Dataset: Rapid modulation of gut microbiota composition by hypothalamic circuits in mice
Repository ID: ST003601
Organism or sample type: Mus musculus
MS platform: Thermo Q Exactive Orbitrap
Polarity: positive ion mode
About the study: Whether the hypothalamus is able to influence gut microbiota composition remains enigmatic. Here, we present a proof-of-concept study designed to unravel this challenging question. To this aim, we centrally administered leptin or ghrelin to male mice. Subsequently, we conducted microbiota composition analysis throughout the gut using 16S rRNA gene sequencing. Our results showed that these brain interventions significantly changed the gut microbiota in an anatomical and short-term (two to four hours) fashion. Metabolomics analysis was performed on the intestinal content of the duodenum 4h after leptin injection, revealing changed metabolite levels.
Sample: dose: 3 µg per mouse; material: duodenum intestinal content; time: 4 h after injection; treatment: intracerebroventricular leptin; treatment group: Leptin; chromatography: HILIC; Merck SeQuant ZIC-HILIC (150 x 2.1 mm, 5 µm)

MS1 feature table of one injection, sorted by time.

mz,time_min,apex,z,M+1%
316.1863,1.91,6.7e5,-,-
453.3067,1.91,6.0e5,-,-
184.0967,1.91,5.5e5,-,-
308.0695,1.91,4.9e5,-,-
114.0550,1.91,4.6e5,-,-
208.0637,1.91,4.3e5,-,-
277.1216,1.91,4.2e5,-,-
176.0375,1.91,3.3e5,-,-
295.0777,1.91,3.2e5,-,-
436.2539,1.91,3.0e5,-,-
401.2388,1.91,2.7e5,-,-
358.1965,1.91,2.5e5,-,-
470.2961,1.91,2.4e5,-,-
130.0611,1.91,2.3e5,-,-
154.0616,1.91,2.1e5,-,-
224.0764,1.91,2.1e5,-,-
390.2352,1.91,2.1e5,-,-
247.1285,1.91,2.0e5,-,-
377.2266,1.91,1.8e5,-,-
473.2965,1.91,1.6e5,-,-
230.1021,1.91,1.6e5,-,-
290.1417,1.91,1.3e5,-,-
272.1310,1.91,1.3e5,-,-
141.1134,1.91,1.2e5,-,-
225.0690,1.91,1.2e5,-,-
459.2809,1.91,1.2e5,-,-
242.1384,1.91,1.1e5,-,-
387.1691,1.91,1.0e5,-,-
165.0908,1.91,9.8e4,-,-
623.4128,1.91,9.4e4,-,-
204.0688,1.91,9.3e4,-,-
642.4219,1.91,7.4e4,-,-
142.1226,1.91,7.2e4,-,-
530.2980,1.91,6.8e4,-,-
142.0862,1.91,4.4e4,-,-
155.0814,1.91,3.9e4,-,-
148.0426,1.91,3.9e4,-,-
300.1914,1.96,1.6e6,-,-
130.1590,1.96,1.4e6,-,-
314.2070,1.96,1.4e6,1,15
